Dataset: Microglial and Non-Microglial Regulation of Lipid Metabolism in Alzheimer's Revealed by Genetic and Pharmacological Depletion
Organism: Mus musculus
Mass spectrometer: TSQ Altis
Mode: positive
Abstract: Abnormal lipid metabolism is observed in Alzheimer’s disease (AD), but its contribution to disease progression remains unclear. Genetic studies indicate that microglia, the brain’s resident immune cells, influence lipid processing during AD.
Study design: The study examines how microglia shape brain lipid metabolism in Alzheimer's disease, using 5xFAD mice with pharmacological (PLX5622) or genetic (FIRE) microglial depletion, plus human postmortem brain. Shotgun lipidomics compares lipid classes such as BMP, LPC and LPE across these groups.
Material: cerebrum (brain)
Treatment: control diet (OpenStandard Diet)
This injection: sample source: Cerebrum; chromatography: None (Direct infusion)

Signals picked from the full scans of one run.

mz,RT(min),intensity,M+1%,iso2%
661.8,6.33,2.2e5,-,-
972.1,6.33,2.0e5,-,-
958.4,6.33,1.8e5,-,-
671.0,6.33,1.7e5,-,-
719.0,6.35,2.0e5,-,-
729.7,6.35,1.9e5,-,-
993.6,6.35,1.9e5,-,-
677.9,6.35,1.8e5,-,-
603.9,6.35,1.7e5,-,-
982.8,6.35,1.7e5,-,-
643.5,6.36,2.2e5,-,-
953.9,6.36,2.1e5,-,-
931.9,6.36,2.1e5,-,-
973.5,6.36,2.1e5,-,-
910.8,6.36,2.1e5,-,-
642.2,6.36,2.0e5,-,-
937.7,6.36,2.0e5,-,-
903.4,6.36,2.0e5,-,-
636.7,6.36,1.9e5,-,-
976.6,6.36,1.9e5,-,-
702.0,6.36,1.9e5,-,-
992.7,6.36,1.8e5,-,-
986.4,6.36,1.6e5,-,-
946.9,6.37,2.2e5,-,-
659.3,6.37,2.2e5,-,-
685.1,6.37,2.1e5,-,-
600.9,6.37,2.1e5,-,-
878.2,6.37,2.1e5,-,-
995.5,6.37,1.8e5,-,-
998.1,6.37,1.7e5,-,-
606.6,6.37,1.2e5,-,-
610.1,6.37,1.1e5,-,-
996.0,6.39,2.0e5,-,-
940.5,6.39,2.0e5,-,-
678.6,6.39,2.0e5,-,-
983.9,6.39,1.9e5,87,-
667.6,6.39,1.9e5,-,-
630.6,6.39,1.9e5,-,-
958.0,6.39,1.9e5,-,-
646.7,6.39,1.9e5,-,-
958.8,6.39,1.9e5,-,-
605.2,6.39,1.8e5,-,-
648.6,6.39,1.6e5,-,-
882.0,6.39,1.2e5,-,-
627.9,6.39,1.2e5,-,-
883.5,6.40,2.2e5,-,-
874.1,6.40,2.1e5,76,-
629.3,6.40,2.0e5,-,-
649.1,6.40,2.0e5,-,-
617.8,6.40,2.0e5,-,-
918.4,6.40,2.0e5,-,-
949.2,6.40,2.0e5,-,-
604.7,6.40,1.9e5,-,-
967.4,6.40,1.9e5,-,-
605.6,6.40,1.8e5,-,-
634.0,6.40,1.8e5,-,-
987.1,6.40,1.8e5,-,-
685.7,6.40,1.6e5,-,-
608.6,6.40,1.3e5,-,-
992.0,6.41,2.2e5,-,-
947.4,6.41,2.1e5,-,-
968.9,6.41,2.1e5,-,-
956.0,6.41,2.1e5,-,-
964.7,6.41,2.1e5,-,-
621.0,6.41,2.0e5,-,-
950.1,6.41,2.0e5,96,-
689.3,6.41,2.0e5,-,-
618.5,6.41,1.9e5,-,-
963.3,6.41,1.6e5,-,-
988.0,6.43,1.9e5,-,-
946.5,6.43,1.8e5,-,-
915.3,6.43,1.8e5,-,-
603.5,6.44,2.2e5,-,-
728.1,6.44,2.2e5,-,-
983.4,6.44,2.2e5,-,-
917.3,6.44,2.1e5,-,-
891.8,6.44,2.1e5,-,-
905.8,6.44,2.0e5,-,-
926.4,6.44,1.9e5,-,-
671.8,6.44,1.8e5,-,-
711.8,6.44,1.7e5,-,-
630.0,6.44,1.7e5,-,-
665.4,6.44,1.6e5,-,-
611.0,6.44,1.6e5,-,-
771.9,6.45,2.2e5,-,-
878.5,6.45,2.1e5,-,-
635.9,6.45,2.1e5,-,-
967.8,6.45,2.0e5,-,-
607.7,6.45,1.9e5,-,-
887.5,6.45,1.9e5,-,-
716.1,6.45,1.8e5,-,-
908.0,6.45,1.8e5,-,-
912.1,6.45,1.7e5,-,-
643.0,6.45,1.7e5,-,-
880.0,6.45,1.7e5,-,-
991.7,6.45,1.6e5,-,-
935.2,6.45,1.3e5,-,-
975.4,6.45,1.3e5,-,-
709.3,6.47,2.2e5,-,-
652.1,6.47,2.2e5,-,-
613.2,6.47,2.2e5,-,-
718.1,6.47,2.1e5,-,-
824.2,6.47,1.9e5,-,-
664.1,6.47,1.7e5,-,-
902.4,6.47,1.5e5,-,-
699.8,6.47,1.4e5,-,-
896.0,6.47,1.2e5,-,-
938.3,6.48,1.7e5,-,-
619.4,6.48,1.7e5,-,-
870.3,6.48,1.6e5,-,-
881.0,6.49,1.2e5,-,-
992.1,6.49,1.1e5,-,-
845.1,6.51,1.7e5,-,-
926.0,6.51,1.5e5,-,-
985.1,6.51,1.1e5,-,-
937.8,6.52,1.3e5,-,-
645.9,6.52,1.1e5,-,-
602.2,6.53,1.7e5,-,-
831.8,6.53,1.3e5,-,-
635.1,6.53,8.2e4,-,-
801.3,6.55,1.6e5,-,-
913.6,6.56,8.6e4,-,-
881.0,6.63,1.9e5,-,-
858.1,6.63,1.9e5,-,-
893.7,6.63,1.9e5,-,-
942.1,6.63,1.5e5,-,-
940.4,6.64,2.2e5,-,-
975.5,6.64,2.1e5,84,-
998.6,6.64,2.0e5,-,-
744.2,6.64,1.9e5,-,-
988.5,6.64,1.9e5,-,-
909.0,6.64,1.8e5,-,-
948.4,6.64,1.8e5,-,-
900.9,6.64,1.7e5,-,-
965.0,6.64,1.6e5,-,-
961.6,6.64,1.4e5,-,-
605.1,6.64,1.2e5,-,-
934.9,6.65,2.1e5,93,-
756.9,6.65,2.1e5,-,-
920.7,6.65,2.1e5,-,-
992.4,6.65,2.0e5,-,-
988.1,6.65,2.0e5,-,-
926.3,6.65,2.0e5,-,-
981.3,6.65,1.8e5,84,-
702.7,6.65,1.7e5,-,-
907.4,6.65,1.7e5,-,-
633.0,6.65,1.6e5,-,-
604.4,6.65,1.5e5,-,-
934.1,6.65,1.5e5,-,-
648.7,6.65,1.5e5,-,-
954.9,6.65,1.5e5,-,-
643.1,6.65,1.4e5,-,-
606.5,6.65,1.3e5,-,-
672.7,6.67,2.2e5,-,-
950.4,6.67,2.1e5,-,-
706.1,6.67,2.1e5,-,-
999.0,6.67,2.0e5,-,-
880.1,6.67,2.0e5,-,-
939.5,6.67,1.8e5,-,-
991.7,6.67,1.8e5,-,-
719.9,6.67,1.8e5,-,-
995.6,6.67,1.8e5,-,-
904.7,6.67,1.7e5,-,-
602.7,6.67,1.7e5,-,-
643.9,6.67,1.7e5,-,-
991.1,6.67,1.4e5,-,-
887.8,6.68,2.2e5,-,-
613.7,6.68,2.1e5,-,-
703.9,6.68,2.1e5,-,-
658.0,6.68,2.1e5,-,-
968.7,6.68,2.0e5,-,-
906.8,6.68,2.0e5,-,-
667.3,6.68,2.0e5,-,-
672.0,6.68,1.9e5,-,-
993.8,6.68,1.9e5,-,-
634.5,6.68,1.9e5,-,-
628.1,6.68,1.8e5,-,-
977.8,6.68,1.8e5,-,-
701.9,6.68,1.8e5,-,-
996.1,6.68,1.7e5,-,-
618.3,6.68,1.7e5,-,-
626.0,6.68,1.4e5,-,-
632.1,6.68,1.3e5,-,-
609.9,6.68,1.2e5,-,-
614.6,6.69,2.1e5,-,-
929.3,6.69,2.1e5,-,-
885.8,6.69,2.0e5,-,-
954.0,6.69,2.0e5,-,-
662.5,6.69,1.9e5,-,-
989.9,6.71,2.2e5,-,-
886.3,6.71,2.0e5,-,-
970.7,6.71,2.0e5,-,-
967.3,6.71,2.0e5,-,-
966.0,6.71,1.9e5,-,-
934.6,6.71,1.9e5,-,-
987.7,6.71,1.8e5,-,-
985.3,6.71,1.7e5,-,-
685.1,6.72,2.1e5,-,-
703.3,6.72,2.1e5,-,-
666.8,6.72,2.0e5,-,-
889.0,6.72,1.7e5,-,-
619.3,6.72,1.7e5,-,-
930.4,6.73,2.0e5,-,-
974.4,6.73,2.0e5,-,-
963.8,6.73,1.9e5,-,-
634.0,6.73,1.8e5,-,-
925.0,6.73,1.2e5,-,-
961.9,6.75,2.0e5,-,-
635.4,6.75,1.8e5,-,-
718.3,6.75,1.8e5,-,-
689.7,6.75,1.8e5,-,-
946.2,6.75,1.8e5,-,-
604.7,6.75,1.7e5,-,-
872.1,6.76,2.1e5,-,-
961.1,6.76,1.4e5,-,-
933.7,6.77,2.0e5,-,-
979.4,6.77,1.8e5,-,-
662.0,6.77,1.6e5,-,-
664.3,6.77,1.6e5,-,-
990.3,6.77,1.2e5,-,-
667.4,6.79,2.2e5,-,-
902.8,6.79,2.0e5,-,-
923.2,6.79,1.9e5,-,-
969.6,6.79,1.9e5,-,-
869.3,6.79,1.8e5,-,-
609.3,6.80,2.2e5,63,-
885.0,6.80,2.1e5,-,-
897.0,6.80,2.0e5,-,-
641.4,6.80,2.0e5,-,-
656.1,6.80,1.9e5,-,-
973.7,6.80,1.8e5,-,-
845.2,6.80,1.7e5,-,-
926.5,6.80,1.5e5,-,-
917.3,6.81,2.2e5,-,-
927.3,6.81,2.0e5,-,-
628.8,6.81,2.0e5,-,-
670.9,6.81,1.5e5,-,-
638.5,6.83,2.2e5,-,-
939.2,6.83,2.1e5,-,-
604.0,6.83,1.8e5,-,-
918.9,6.83,1.6e5,-,-
745.2,6.84,2.2e5,-,-
957.1,6.84,1.9e5,-,-
647.0,6.84,1.8e5,-,-
900.1,6.84,1.6e5,-,-
938.3,6.85,2.0e5,-,-
649.9,6.85,1.8e5,-,-
690.6,6.85,1.7e5,-,-
622.2,6.85,1.5e5,-,-
831.9,6.87,2.2e5,-,-
949.5,6.87,2.1e5,93,-
706.9,6.87,1.9e5,-,-
912.4,6.88,2.2e5,-,-
678.0,6.89,2.0e5,-,-
974.8,6.89,1.8e5,-,-
993.9,6.92,2.0e5,-,-
997.5,6.92,1.9e5,-,-
645.3,6.92,1.9e5,-,-
601.7,6.93,2.2e5,-,-
